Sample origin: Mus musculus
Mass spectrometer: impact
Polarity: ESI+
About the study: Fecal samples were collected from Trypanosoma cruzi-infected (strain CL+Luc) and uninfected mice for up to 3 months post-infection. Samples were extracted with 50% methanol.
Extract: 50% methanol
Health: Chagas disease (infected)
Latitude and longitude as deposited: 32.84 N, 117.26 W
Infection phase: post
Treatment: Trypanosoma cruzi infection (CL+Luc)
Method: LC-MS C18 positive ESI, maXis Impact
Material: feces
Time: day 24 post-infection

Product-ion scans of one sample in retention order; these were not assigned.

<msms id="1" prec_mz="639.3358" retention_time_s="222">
<data>
<pt mz="263.1435" rel="100"/>
<pt mz="236.1174" rel="80"/>
<pt mz="313.1789" rel="62"/>
<pt mz="295.1692" rel="44"/>
<pt mz="331.1892" rel="40"/>
<pt mz="116.0760" rel="39"/>
<pt mz="323.1649" rel="38"/>
<pt mz="349.1996" rel="35"/>
<pt mz="341.1752" rel="33"/>
<pt mz="377.1951" rel="28"/>
</data>
</msms>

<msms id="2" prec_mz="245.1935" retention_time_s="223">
<data>
<pt mz="86.1025" rel="100"/>
<pt mz="107.0910" rel="46"/>
<pt mz="163.1529" rel="33"/>
<pt mz="93.0764" rel="14"/>
<pt mz="121.1071" rel="14"/>
<pt mz="95.0920" rel="13"/>
<pt mz="109.1063" rel="11"/>
<pt mz="81.0787" rel="7"/>
<pt mz="69.0761" rel="7"/>
<pt mz="135.1233" rel="7"/>
</data>
</msms>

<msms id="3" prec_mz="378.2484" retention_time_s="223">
<data>
<pt mz="120.0861" rel="100"/>
<pt mz="86.1027" rel="53"/>
<pt mz="185.1698" rel="35"/>
<pt mz="176.1127" rel="21"/>
<pt mz="166.0906" rel="12"/>
<pt mz="172.1206" rel="11"/>
<pt mz="217.1399" rel="11"/>
<pt mz="233.1676" rel="10"/>
<pt mz="187.1490" rel="10"/>
<pt mz="72.0879" rel="9"/>
</data>
</msms>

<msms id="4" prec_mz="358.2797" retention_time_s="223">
<data>
<pt mz="86.1028" rel="100"/>
<pt mz="199.1855" rel="44"/>
<pt mz="289.1646" rel="16"/>
<pt mz="120.0861" rel="13"/>
<pt mz="245.1927" rel="10"/>
<pt mz="130.0915" rel="7"/>
<pt mz="130.0695" rel="7"/>
<pt mz="87.1055" rel="6"/>
<pt mz="147.1201" rel="6"/>
<pt mz="200.1911" rel="6"/>
</data>
</msms>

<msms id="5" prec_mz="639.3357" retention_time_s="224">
<data>
<pt mz="263.1432" rel="100"/>
<pt mz="236.1176" rel="78"/>
<pt mz="313.1797" rel="51"/>
<pt mz="331.1902" rel="44"/>
<pt mz="349.2016" rel="41"/>
<pt mz="295.1681" rel="37"/>
<pt mz="116.0761" rel="33"/>
<pt mz="323.1633" rel="32"/>
<pt mz="341.1744" rel="32"/>
<pt mz="293.1538" rel="29"/>
</data>
</msms>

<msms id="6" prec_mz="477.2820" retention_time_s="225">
<data>
<pt mz="187.1490" rel="100"/>
<pt mz="120.0862" rel="39"/>
<pt mz="116.0761" rel="31"/>
<pt mz="263.1431" rel="30"/>
<pt mz="215.1437" rel="28"/>
<pt mz="188.1518" rel="11"/>
<pt mz="354.2307" rel="8"/>
<pt mz="86.1025" rel="6"/>
<pt mz="264.1464" rel="5"/>
<pt mz="142.1275" rel="4"/>
</data>
</msms>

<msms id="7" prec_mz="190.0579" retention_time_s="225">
<data>
<pt mz="144.0495" rel="100"/>
<pt mz="162.0602" rel="99"/>
<pt mz="116.0549" rel="76"/>
<pt mz="145.0534" rel="7"/>
<pt mz="89.0446" rel="7"/>
<pt mz="163.0632" rel="6"/>
<pt mz="117.0588" rel="4"/>
</data>
</msms>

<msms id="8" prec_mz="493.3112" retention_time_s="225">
<data>
<pt mz="244.1690" rel="100"/>
<pt mz="86.1023" rel="85"/>
<pt mz="187.1488" rel="45"/>
<pt mz="120.0865" rel="43"/>
<pt mz="136.0814" rel="42"/>
<pt mz="243.1390" rel="36"/>
<pt mz="147.1182" rel="32"/>
<pt mz="215.1427" rel="32"/>
<pt mz="326.1733" rel="31"/>
<pt mz="145.1036" rel="29"/>
</data>
</msms>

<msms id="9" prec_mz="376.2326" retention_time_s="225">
<data>
<pt mz="120.0866" rel="100"/>
<pt mz="263.1430" rel="79"/>
<pt mz="217.1418" rel="39"/>
<pt mz="70.0723" rel="25"/>
<pt mz="86.1024" rel="25"/>
<pt mz="172.1210" rel="24"/>
<pt mz="104.0583" rel="14"/>
<pt mz="279.1740" rel="11"/>
<pt mz="219.1543" rel="9"/>
<pt mz="303.1450" rel="9"/>
</data>
</msms>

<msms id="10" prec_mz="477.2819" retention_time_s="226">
<data>
<pt mz="187.1487" rel="100"/>
<pt mz="120.0861" rel="40"/>
<pt mz="116.0761" rel="32"/>
<pt mz="263.1435" rel="28"/>
<pt mz="215.1430" rel="26"/>
<pt mz="188.1519" rel="13"/>
<pt mz="86.1026" rel="9"/>
<pt mz="264.1456" rel="6"/>
<pt mz="142.1278" rel="5"/>
<pt mz="121.0887" rel="5"/>
</data>
</msms>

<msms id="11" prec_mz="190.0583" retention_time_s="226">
<data>
<pt mz="144.0499" rel="100"/>
<pt mz="162.0599" rel="86"/>
<pt mz="116.0548" rel="61"/>
<pt mz="89.0440" rel="9"/>
<pt mz="145.0524" rel="7"/>
<pt mz="163.0634" rel="6"/>
<pt mz="117.0593" rel="4"/>
</data>
</msms>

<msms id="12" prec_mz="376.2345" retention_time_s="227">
<data>
<pt mz="120.0861" rel="100"/>
<pt mz="86.1024" rel="31"/>
<pt mz="217.1405" rel="30"/>
<pt mz="172.1205" rel="25"/>
<pt mz="263.1439" rel="23"/>
<pt mz="104.0586" rel="14"/>
<pt mz="185.1702" rel="14"/>
<pt mz="72.0881" rel="13"/>
<pt mz="70.0723" rel="13"/>
<pt mz="279.1755" rel="12"/>
</data>
</msms>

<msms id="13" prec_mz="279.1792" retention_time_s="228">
<data>
<pt mz="86.1030" rel="100"/>
<pt mz="120.0860" rel="48"/>
<pt mz="166.0914" rel="10"/>
<pt mz="121.0897" rel="5"/>
<pt mz="103.0614" rel="4"/>
<pt mz="69.0769" rel="4"/>
</data>
</msms>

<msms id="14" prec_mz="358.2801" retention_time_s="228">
<data>
<pt mz="86.1024" rel="100"/>
<pt mz="199.1853" rel="25"/>
<pt mz="245.1906" rel="14"/>
<pt mz="132.1089" rel="6"/>
<pt mz="120.0863" rel="4"/>
<pt mz="130.0709" rel="4"/>
<pt mz="87.1060" rel="4"/>
<pt mz="227.1798" rel="4"/>
<pt mz="130.0933" rel="3"/>
</data>
</msms>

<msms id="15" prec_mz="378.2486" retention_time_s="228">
<data>
<pt mz="120.0862" rel="100"/>
<pt mz="86.1025" rel="63"/>
<pt mz="185.1701" rel="39"/>
<pt mz="72.0877" rel="21"/>
<pt mz="166.0904" rel="17"/>
<pt mz="217.1406" rel="14"/>
<pt mz="263.1404" rel="13"/>
<pt mz="149.0653" rel="13"/>
<pt mz="279.1726" rel="12"/>
<pt mz="159.0961" rel="11"/>
</data>
</msms>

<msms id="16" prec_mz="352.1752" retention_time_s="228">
<data>
<pt mz="159.0972" rel="100"/>
<pt mz="144.0860" rel="35"/>
<pt mz="132.0863" rel="25"/>
<pt mz="120.0861" rel="20"/>
<pt mz="146.0656" rel="17"/>
<pt mz="170.0652" rel="16"/>
<pt mz="130.0703" rel="16"/>
<pt mz="110.0760" rel="16"/>
<pt mz="160.1009" rel="12"/>
<pt mz="86.1024" rel="12"/>
</data>
</msms>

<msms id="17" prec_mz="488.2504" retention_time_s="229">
<data>
<pt mz="166.0548" rel="100"/>
<pt mz="138.0600" rel="22"/>
<pt mz="122.0652" rel="14"/>
<pt mz="295.1698" rel="10"/>
<pt mz="86.1028" rel="10"/>
<pt mz="120.0859" rel="10"/>
<pt mz="108.0498" rel="10"/>
<pt mz="167.0583" rel="10"/>
<pt mz="126.0597" rel="9"/>
<pt mz="159.0972" rel="9"/>
</data>
</msms>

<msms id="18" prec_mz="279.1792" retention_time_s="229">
<data>
<pt mz="120.0865" rel="100"/>
<pt mz="86.1021" rel="99"/>
<pt mz="166.0917" rel="19"/>
<pt mz="121.0889" rel="13"/>
<pt mz="84.0866" rel="6"/>
<pt mz="110.0767" rel="5"/>
<pt mz="149.0638" rel="5"/>
<pt mz="206.0868" rel="5"/>
<pt mz="107.0909" rel="5"/>
<pt mz="145.1014" rel="5"/>
</data>
</msms>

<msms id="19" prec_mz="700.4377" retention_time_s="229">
<data>
<pt mz="429.2734" rel="100"/>
<pt mz="169.1383" rel="59"/>
<pt mz="197.1325" rel="54"/>
<pt mz="516.3044" rel="37"/>
<pt mz="298.1798" rel="37"/>
<pt mz="233.1533" rel="37"/>
<pt mz="284.1644" rel="32"/>
<pt mz="185.0961" rel="29"/>
<pt mz="468.2835" rel="28"/>
<pt mz="430.2769" rel="24"/>
</data>
</msms>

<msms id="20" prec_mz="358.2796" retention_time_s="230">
<data>
<pt mz="86.1026" rel="100"/>
<pt mz="199.1854" rel="43"/>
<pt mz="110.0781" rel="10"/>
<pt mz="216.1273" rel="10"/>
<pt mz="245.1918" rel="9"/>
<pt mz="130.0720" rel="8"/>
<pt mz="133.1073" rel="7"/>
<pt mz="120.0859" rel="6"/>
<pt mz="204.0665" rel="6"/>
<pt mz="143.0977" rel="6"/>
</data>
</msms>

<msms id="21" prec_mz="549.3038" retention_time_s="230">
<data>
<pt mz="146.0865" rel="100"/>
<pt mz="259.1693" rel="77"/>
<pt mz="263.1430" rel="38"/>
<pt mz="287.1643" rel="34"/>
<pt mz="116.0760" rel="26"/>
<pt mz="120.0859" rel="22"/>
<pt mz="100.0812" rel="12"/>
<pt mz="159.0969" rel="12"/>
<pt mz="260.1735" rel="11"/>
<pt mz="239.1799" rel="9"/>
</data>
</msms>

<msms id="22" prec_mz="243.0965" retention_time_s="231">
<data>
<pt mz="172.0919" rel="100"/>
<pt mz="198.0711" rel="74"/>
<pt mz="216.0814" rel="65"/>
<pt mz="170.0764" rel="28"/>
<pt mz="145.0813" rel="19"/>
<pt mz="200.0861" rel="11"/>
<pt mz="130.0703" rel="10"/>
<pt mz="199.0738" rel="8"/>
<pt mz="173.0951" rel="7"/>
<pt mz="217.0838" rel="6"/>
</data>
</msms>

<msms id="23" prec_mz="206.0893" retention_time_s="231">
<data>
<pt mz="146.0651" rel="100"/>
<pt mz="128.0551" rel="27"/>
<pt mz="132.0496" rel="13"/>
<pt mz="147.0690" rel="6"/>
<pt mz="118.0711" rel="4"/>
</data>
</msms>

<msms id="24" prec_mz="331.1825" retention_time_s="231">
<data>
<pt mz="259.1555" rel="100"/>
<pt mz="269.1951" rel="15"/>
<pt mz="260.1598" rel="9"/>
<pt mz="251.1834" rel="8"/>
<pt mz="287.2030" rel="8"/>
<pt mz="241.2011" rel="7"/>
<pt mz="137.1022" rel="6"/>
<pt mz="273.1732" rel="6"/>
<pt mz="259.2109" rel="5"/>
<pt mz="145.1067" rel="5"/>
</data>
</msms>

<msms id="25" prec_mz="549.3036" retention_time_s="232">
<data>
<pt mz="146.0865" rel="100"/>
<pt mz="259.1693" rel="78"/>
<pt mz="263.1427" rel="44"/>
<pt mz="287.1637" rel="35"/>
<pt mz="116.0760" rel="27"/>
<pt mz="120.0864" rel="21"/>
<pt mz="100.0814" rel="12"/>
<pt mz="260.1711" rel="12"/>
<pt mz="86.1020" rel="10"/>
<pt mz="239.1792" rel="8"/>
</data>
</msms>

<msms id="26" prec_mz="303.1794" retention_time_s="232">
<data>
<pt mz="180.1068" rel="100"/>
<pt mz="121.0945" rel="17"/>
<pt mz="120.0858" rel="13"/>
<pt mz="124.0819" rel="13"/>
<pt mz="181.1105" rel="12"/>
<pt mz="138.0976" rel="11"/>
<pt mz="109.1070" rel="7"/>
<pt mz="257.1327" rel="7"/>
<pt mz="133.1084" rel="7"/>
<pt mz="107.0549" rel="6"/>
</data>
</msms>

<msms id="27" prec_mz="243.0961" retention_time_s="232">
<data>
<pt mz="172.0916" rel="100"/>
<pt mz="198.0705" rel="85"/>
<pt mz="216.0813" rel="61"/>
<pt mz="243.0922" rel="50"/>
<pt mz="170.0759" rel="26"/>
<pt mz="145.0812" rel="19"/>
<pt mz="130.0705" rel="14"/>
<pt mz="200.0866" rel="10"/>
<pt mz="173.0951" rel="9"/>
<pt mz="118.0707" rel="8"/>
</data>
</msms>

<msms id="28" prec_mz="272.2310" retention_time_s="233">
<data>
<pt mz="254.2156" rel="100"/>
<pt mz="222.1900" rel="21"/>
<pt mz="255.2192" rel="12"/>
<pt mz="95.0906" rel="5"/>
<pt mz="81.0764" rel="4"/>
<pt mz="70.0723" rel="4"/>
</data>
</msms>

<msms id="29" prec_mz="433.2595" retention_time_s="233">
<data>
<pt mz="217.1406" rel="100"/>
<pt mz="120.0855" rel="75"/>
<pt mz="86.1034" rel="51"/>
<pt mz="172.1202" rel="43"/>
<pt mz="110.0759" rel="37"/>
<pt mz="143.1224" rel="34"/>
<pt mz="229.1590" rel="32"/>
<pt mz="129.1080" rel="28"/>
<pt mz="136.0810" rel="25"/>
<pt mz="159.0948" rel="20"/>
</data>
</msms>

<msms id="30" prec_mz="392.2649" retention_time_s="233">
<data>
<pt mz="159.0962" rel="100"/>
<pt mz="86.1019" rel="90"/>
<pt mz="199.1851" rel="42"/>
<pt mz="144.0872" rel="41"/>
<pt mz="132.0855" rel="36"/>
<pt mz="130.0701" rel="33"/>
<pt mz="180.1066" rel="32"/>
<pt mz="120.0863" rel="31"/>
<pt mz="188.0738" rel="28"/>
<pt mz="245.0954" rel="24"/>
</data>
</msms>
